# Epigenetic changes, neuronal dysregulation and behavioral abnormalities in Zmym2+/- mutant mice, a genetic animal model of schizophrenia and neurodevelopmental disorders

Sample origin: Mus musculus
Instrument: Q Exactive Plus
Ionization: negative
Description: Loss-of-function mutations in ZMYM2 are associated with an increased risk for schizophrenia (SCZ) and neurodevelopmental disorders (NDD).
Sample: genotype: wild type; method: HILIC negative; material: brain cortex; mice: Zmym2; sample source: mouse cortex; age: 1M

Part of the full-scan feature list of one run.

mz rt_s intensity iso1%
407.258 176 1.1e6 24
97.988 177 1.3e6 -
160.912 177 7.3e5 -
173.018 177 4.4e5 -
325.185 177 4.4e5 19
126.003 177 1.5e5 -
158.912 177 7.8e5 -
117.075 178 1.5e6 4
134.000 178 3.5e5 -
88.043 178 1.4e5 -
315.104 178 5.5e5 13
311.169 178 5.8e5 18
453.106 178 3.4e5 20
174.059 179 1.6e5 -
97.988 179 1.3e6 -
188.021 179 2.4e5 -
589.217 179 2.0e5 -
75.009 179 1.5e5 -
295.123 179 5.1e5 -
76.970 179 1.5e6 -
94.981 179 8.1e5 -
297.153 179 2.7e5 -
215.040 180 1.2e6 4
451.091 180 1.8e5 30
197.029 180 1.8e5 -
253.021 180 3.8e5 -
170.960 180 1.6e5 -
156.952 180 1.3e5 -
156.944 181 6.5e5 -
208.073 181 2.8e5 -
393.085 181 1.8e5 -
76.970 181 1.3e6 -
200.990 181 5.4e5 -
73.029 181 3.0e5 -
188.971 181 2.5e5 -
130.087 181 5.7e5 -
152.044 181 2.8e5 -
249.977 181 2.3e5 -
246.941 181 3.0e5 -
557.301 181 1.9e5 -
136.937 182 2.0e5 -
174.962 182 1.4e5 -
155.947 182 1.0e6 -
95.997 182 5.0e5 -
285.047 182 4.2e5 -
367.359 182 4.1e5 -
187.973 182 3.8e5 18
140.018 182 8.2e5 -
174.955 182 6.1e5 -
155.010 183 1.7e6 -
126.003 183 1.6e5 -
99.009 183 1.6e5 -
114.056 183 1.2e6 -
97.988 183 1.4e6 -
365.343 183 6.5e5 31
169.963 183 2.7e5 -
340.331 183 1.5e5 -
148.044 184 2.6e5 -
183.018 184 2.8e5 -
112.986 184 2.7e5 -
364.088 184 1.9e5 -
128.035 185 1.0e6 -
141.017 185 9.4e5 -
339.328 185 5.0e5 -
150.042 185 6.2e5 -
95.997 185 5.8e5 -
359.296 185 9.2e5 35
435.137 185 5.1e5 -
351.327 185 1.5e5 -
118.041 185 1.5e5 -
355.265 185 8.3e5 38
357.280 185 5.9e5 -
146.082 185 5.9e5 -
482.120 185 5.5e5 -
335.296 185 3.3e5 -
233.924 185 2.1e5 -
484.120 186 4.9e5 -
345.081 186 1.6e5 -
480.285 186 1.5e5 -
511.305 186 1.4e5 -
130.062 186 1.3e6 -
283.088 186 7.8e5 -
150.042 186 6.7e5 -
333.280 186 6.5e5 -
303.402 186 1.5e5 -
128.035 186 1.5e6 -
330.243 186 4.0e5 -
249.186 186 1.9e5 -
149.995 186 1.6e5 -
201.026 186 1.4e5 -
92.025 186 1.7e6 -
501.198 186 3.3e5 -
146.966 187 7.8e5 -
81.810 187 2.7e5 -
311.296 187 8.0e5 29
409.237 187 7.5e5 40
509.289 187 5.9e5 -
229.196 187 5.8e5 -
150.042 187 5.6e5 -
326.658 187 5.6e5 32
327.805 187 4.6e5 34
297.223 187 2.3e5 -
220.119 187 1.8e5 -
555.275 187 6.1e5 -
297.138 187 5.7e5 -
477.199 187 3.9e5 -
145.014 187 2.2e5 -
215.115 187 2.2e5 -
197.155 188 4.0e5 -
236.106 188 3.2e5 -
191.181 188 2.2e5 -
531.273 188 2.2e5 -
334.284 188 2.0e5 -
172.954 188 1.8e5 -
423.096 188 1.6e6 -
128.035 188 1.6e6 -
422.099 188 5.3e5 -
325.217 188 4.2e5 -
102.056 188 3.4e5 -
122.976 188 2.3e5 -
461.254 188 5.3e5 -
303.721 188 3.7e5 -
485.254 188 3.1e5 -
303.573 188 2.8e5 -
440.105 188 2.6e5 -
73.119 188 3.6e5 -
304.219 189 8.2e5 -
295.264 189 6.8e5 -
302.895 189 3.2e5 -
205.196 189 3.1e5 -
76.061 189 2.0e5 -
228.161 189 1.5e5 -
303.743 189 1.4e6 27
75.810 189 9.4e5 -
297.244 189 7.0e5 -
365.268 189 6.7e5 -
260.247 189 5.2e5 -
271.228 189 4.3e5 -
241.145 189 4.2e5 -
515.305 189 3.8e5 -
221.155 189 2.6e5 -
302.221 189 7.3e5 -
135.026 189 6.3e5 -
73.120 189 3.2e5 -
73.250 189 1.7e5 -
483.273 189 3.9e5 -
363.252 190 1.2e6 31
259.233 190 2.5e5 -
72.984 190 2.1e5 -
280.790 190 1.0e6 -
281.704 190 8.6e5 -
293.176 190 6.6e5 -
282.801 190 5.9e5 -
283.725 190 4.8e5 -
175.040 190 2.8e5 -
70.817 190 2.3e5 -
149.047 190 4.0e5 -
424.099 190 3.7e5 -
482.121 190 3.0e5 -
268.236 190 2.6e5 -
135.022 190 2.2e5 -
184.025 190 2.0e5 -
217.035 191 5.2e5 -
70.314 191 4.6e5 -
277.218 191 1.4e6 21
242.080 191 5.9e5 -
294.056 191 4.3e5 -
306.064 191 2.6e5 -
192.990 191 2.5e5 -
255.275 191 1.4e5 -
288.083 191 1.4e6 -
220.009 191 1.1e6 -
309.026 191 3.0e5 -
342.266 191 2.7e5 -
157.013 191 2.1e5 -
174.089 191 2.1e5 -
267.233 191 1.2e6 -
255.838 191 1.6e5 -
149.995 192 1.3e5 -
100.040 192 4.6e5 -
73.030 193 3.8e5 -
249.186 193 3.1e5 -
254.971 193 1.8e5 -
133.016 193 1.6e5 -
337.236 193 8.7e5 27
254.836 193 8.6e5 -
255.627 193 6.9e5 -
208.073 193 2.4e5 -
103.055 193 1.8e5 -
351.221 193 1.8e5 -
154.062 193 1.2e6 -
242.176 193 4.9e5 -
269.213 193 2.7e5 -
118.993 193 2.5e5 -
344.232 193 2.1e5 -
180.060 193 1.3e5 -
93.022 193 1.3e5 -
122.976 193 4.3e5 -
294.048 193 1.4e5 -
97.988 194 1.0e6 -
343.228 194 4.5e5 -
249.977 194 3.2e5 -
212.004 194 2.3e5 -
163.868 194 1.5e5 -
213.009 194 1.4e5 -
251.202 194 3.2e5 -
451.073 194 1.7e5 -
76.970 194 1.1e6 -
231.045 194 2.0e5 -
239.040 194 1.4e5 -
241.218 194 8.3e5 -
94.981 194 7.6e5 -
127.051 194 7.6e5 -
211.012 195 2.4e5 -
165.069 195 1.3e5 -
322.093 195 2.5e5 -
72.009 195 2.5e5 -
363.075 195 2.1e5 -
299.260 195 1.6e5 -
319.228 195 1.3e6 25
242.221 195 1.5e5 -
225.186 195 3.0e5 22
246.075 195 1.7e5 -
127.051 196 1.1e6 -
95.997 196 4.4e5 -
71.014 196 1.7e5 -
285.072 196 1.4e5 -
97.988 196 1.2e6 -
76.970 196 1.0e6 -
122.976 196 4.1e5 -
155.947 196 9.2e5 -
196.029 196 1.6e5 -
110.976 197 7.9e5 -
246.941 197 3.3e5 -
183.018 197 2.1e5 -
87.009 197 1.6e5 -
76.970 197 1.1e6 -
155.947 197 1.1e6 -
173.093 197 1.6e6 10
94.981 197 7.5e5 -
174.955 197 6.9e5 -
425.095 197 6.0e5 -
200.990 197 4.6e5 -
292.892 197 4.2e5 -
285.047 197 4.2e5 -
297.244 197 2.6e5 -
233.924 197 2.2e5 -
170.960 197 1.5e5 -
206.050 197 1.3e5 -
127.051 198 1.1e6 7
173.958 198 9.2e5 17
156.944 198 7.2e5 -
92.025 199 1.6e6 -
97.988 199 1.1e6 -
187.973 199 3.7e5 -
188.971 199 2.5e5 -
169.963 199 2.2e5 -
130.051 199 6.5e5 -
295.228 199 1.9e5 -
134.000 199 3.7e5 -
232.925 199 1.2e6 -
76.970 199 1.2e6 -
95.997 199 4.0e5 -
199.171 199 3.6e5 17
136.007 199 2.5e5 -
208.029 199 1.5e5 -
234.922 199 1.4e5 -
156.952 199 1.4e5 -
122.976 200 3.5e5 -
420.126 200 1.9e5 -
73.030 200 2.7e5 -
279.197 200 5.3e5 20
253.021 200 3.5e5 -
76.970 201 1.0e6 -
427.323 201 1.9e5 31
90.986 201 2.5e5 -
128.035 201 2.4e5 -
82.954 202 2.0e5 -
130.051 202 1.3e6 -
469.101 202 9.2e5 -
95.997 202 3.9e5 -
122.976 202 3.6e5 -
303.050 202 1.7e5 -
73.029 202 2.5e5 -
325.033 202 1.9e5 -
97.988 202 1.0e6 -
98.025 202 1.3e5 -
76.970 203 9.9e5 -
161.082 203 2.1e5 -
139.019 203 2.1e5 -
269.079 203 9.8e5 -
94.981 203 7.0e5 -
270.065 203 1.7e5 -
272.065 203 4.7e5 17
638.256 203 1.6e5 -
557.138 204 1.7e6 24
535.154 204 1.1e6 22
468.105 204 2.5e5 -
470.105 204 1.9e5 28
561.126 204 1.8e5 -
330.070 204 8.0e5 -
94.981 204 7.6e5 -
266.649 204 3.6e5 -
267.495 204 2.9e5 -
116.929 204 1.4e5 -
268.071 204 9.2e5 -
180.034 204 2.9e5 -
73.030 204 2.6e5 -
573.111 204 2.0e5 -
349.077 204 8.4e5 -
142.999 204 1.6e5 -
170.044 205 1.7e5 -
75.009 205 4.6e5 -
208.069 205 1.3e5 -
103.004 205 6.2e5 -
94.981 205 6.9e5 -
130.087 205 3.1e5 10
122.976 206 3.5e5 -
409.080 206 2.9e5 -
159.078 206 2.5e5 -
395.101 206 4.5e5 -
233.119 206 2.5e5 -
117.056 206 2.8e5 -
407.282 206 2.0e5 -
333.208 206 2.9e5 26
131.071 206 2.9e5 -
351.218 206 2.4e5 -
129.019 206 2.3e5 -
168.014 206 1.8e5 -
206.013 206 1.7e5 -
315.197 207 3.5e5 -
75.009 207 9.0e5 -
167.021 207 2.8e5 -
116.051 207 1.8e5 -
352.052 208 5.9e5 -
73.030 208 2.7e5 -
145.087 208 1.7e5 -
76.970 208 9.6e5 -
112.052 208 9.3e5 -
289.056 208 4.9e5 -
124.007 208 3.6e5 -
393.067 208 2.8e5 13
97.988 209 8.5e5 -
89.024 209 7.5e5 -
346.987 209 4.5e5 -
250.996 209 1.3e5 -
124.992 210 2.7e5 -
131.071 210 5.4e5 -
115.997 210 3.7e5 -
73.030 211 2.4e5 -
259.955 211 4.8e5 -
85.027 211 3.2e5 -
94.981 211 5.4e5 -
157.012 211 2.7e5 -
79.957 211 2.5e5 -
113.022 212 2.4e5 -
228.997 212 2.2e5 -
112.052 212 8.8e5 -
187.981 212 1.6e5 -
76.970 212 7.2e5 -
130.087 212 3.2e5 -
73.030 212 2.3e5 -
160.912 212 7.7e5 -
99.006 212 1.4e5 -
126.003 213 9.7e5 -
147.030 213 1.4e5 -
88.040 213 9.7e5 -
145.014 213 3.0e5 -
250.001 213 2.3e5 -
97.988 214 8.5e5 -
89.024 214 7.9e5 -
152.003 214 4.1e5 -
209.969 214 1.4e5 -
189.088 214 3.2e5 12
95.997 214 2.9e5 -
271.988 214 1.6e5 -
179.022 214 2.4e5 -
103.040 214 1.0e6 -
158.912 214 8.7e5 -
217.003 214 6.6e5 -
106.981 214 2.6e5 -
71.050 214 1.3e5 -
180.014 215 1.8e5 -
74.025 215 3.0e5 -
115.077 215 2.1e5 -
360.240 215 1.6e5 -
245.067 215 1.5e5 -
453.928 215 1.9e5 -
272.008 215 1.4e5 -
76.970 216 8.4e5 -
600.325 216 3.2e5 -
142.051 216 1.9e5 -
148.044 216 1.8e5 -
158.082 216 1.3e5 -
139.985 216 1.7e6 -
190.055 216 9.7e5 9
418.001 216 3.2e5 -
73.030 216 3.0e5 -
564.998 216 1.5e5 -
169.018 216 7.2e5 -
